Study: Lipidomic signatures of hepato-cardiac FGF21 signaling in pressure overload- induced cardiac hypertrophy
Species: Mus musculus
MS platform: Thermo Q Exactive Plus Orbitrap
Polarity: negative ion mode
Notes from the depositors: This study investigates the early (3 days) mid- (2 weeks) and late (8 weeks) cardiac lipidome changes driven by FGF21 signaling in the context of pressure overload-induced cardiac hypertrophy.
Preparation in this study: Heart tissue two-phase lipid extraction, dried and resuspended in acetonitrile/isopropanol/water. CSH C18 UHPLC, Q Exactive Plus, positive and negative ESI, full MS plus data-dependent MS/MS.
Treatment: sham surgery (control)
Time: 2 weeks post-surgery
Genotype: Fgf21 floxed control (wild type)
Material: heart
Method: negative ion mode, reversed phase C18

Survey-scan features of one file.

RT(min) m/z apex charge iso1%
5.34 180.9907 7.6e4 - -
5.34 461.0436 7.6e4 - -
5.34 513.0361 7.3e4 - -
5.34 489.0379 6.9e4 - -
5.34 619.0216 6.8e4 - -
5.35 537.0181 1.1e5 - -
5.35 234.9996 1.1e5 - -
5.35 403.0217 1.0e5 - -
5.35 353.0246 9.4e4 - -
5.35 307.0024 9.3e4 - -
5.35 463.0225 9.0e4 - -
5.35 491.0338 8.7e4 - -
5.35 629.0614 7.9e4 - -
5.35 499.0210 7.2e4 - -
5.35 211.0014 6.8e4 - -
5.35 623.0343 6.7e4 - -
5.35 597.0556 6.4e4 - -
5.36 790.5035 2.2e5 1 52
5.36 515.0516 9.4e4 - -
5.36 173.0019 8.4e4 - -
5.36 533.0425 8.3e4 - -
5.36 886.5433 8.1e4 - -
5.36 335.0142 8.0e4 - -
5.36 477.0182 8.0e4 - -
5.36 207.0043 7.9e4 - -
5.36 621.0381 7.5e4 - -
5.36 557.0255 7.2e4 - -
5.36 467.0338 7.2e4 - -
5.36 641.0617 6.6e4 - -
5.37 339.0088 1.1e5 - -
5.37 245.0039 1.0e5 - -
5.37 397.0310 9.5e4 - -
5.37 164.8942 8.8e4 - -
5.37 296.9974 7.3e4 - -
5.37 411.0270 6.8e4 - -
5.37 251.0145 6.2e4 - -
5.37 445.0317 6.2e4 - -
5.38 415.0216 1.2e5 - -
5.38 943.5525 1.1e5 - -
5.38 860.4188 1.1e5 1 61
5.38 248.9991 8.9e4 - -
5.38 224.9950 8.2e4 - -
5.38 421.0121 8.1e4 - -
5.38 815.5203 7.5e4 - -
5.38 431.0326 7.4e4 - -
5.38 639.0289 6.8e4 - -
5.39 387.0269 1.4e5 - -
5.39 283.0013 1.3e5 - -
5.39 356.9995 1.0e5 - -
5.39 205.0086 9.7e4 - -
5.39 220.9837 9.5e4 - -
5.39 539.0348 7.7e4 - -
5.39 411.0466 7.1e4 - -
5.39 449.0066 7.0e4 - -
5.39 563.0161 7.0e4 - -
5.39 313.0122 6.7e4 - -
5.39 589.0496 6.3e4 - -
5.40 291.0075 1.5e5 - -
5.40 561.0370 1.0e5 - -
5.40 661.0315 8.5e4 - -
5.40 303.0074 8.0e4 - -
5.40 236.9953 7.9e4 - -
5.40 822.5304 7.4e4 - -
5.40 493.0497 6.9e4 - -
5.40 589.0320 6.6e4 - -
5.40 804.5197 6.5e4 - -
5.41 909.4222 2.4e5 1 51
5.41 195.0065 9.3e4 - -
5.41 193.0860 7.1e4 - -
5.41 411.0102 6.7e4 - -
5.41 591.0280 6.5e4 - -
5.41 587.0153 6.4e4 - -
5.41 381.0367 6.4e4 - -
5.41 310.9965 6.3e4 - -
5.41 279.0065 6.1e4 - -
5.41 315.0278 6.1e4 - -
5.42 383.0155 1.2e5 - -
5.42 315.0078 9.0e4 - -
5.42 245.0037 8.9e4 - -
5.42 541.0311 7.4e4 - -
5.42 697.0496 6.4e4 - -
5.42 263.0149 6.1e4 - -
5.42 541.0505 6.1e4 - -
5.43 221.0037 6.7e4 - -
5.44 323.0138 1.6e5 - -
5.44 340.8600 1.5e5 - -
5.44 909.5510 1.4e5 1 69
5.44 437.0233 1.2e5 - -
5.44 305.0232 1.1e5 - -
5.44 551.0335 9.6e4 - -
5.44 505.0119 7.5e4 - -
5.44 495.0090 7.4e4 - -
5.44 359.0141 7.4e4 - -
5.44 485.0054 7.1e4 - -
5.44 227.0126 6.9e4 - -
5.45 209.0036 1.4e5 - -
5.45 351.0091 1.3e5 - -
5.45 229.0089 1.2e5 - -
5.45 806.5355 1.1e5 1 49
5.45 212.9972 1.1e5 - -
